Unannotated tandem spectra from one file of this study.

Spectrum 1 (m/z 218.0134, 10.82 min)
over 20%: 127.018; 161.987; 218.013
5 to 20%: 57.034
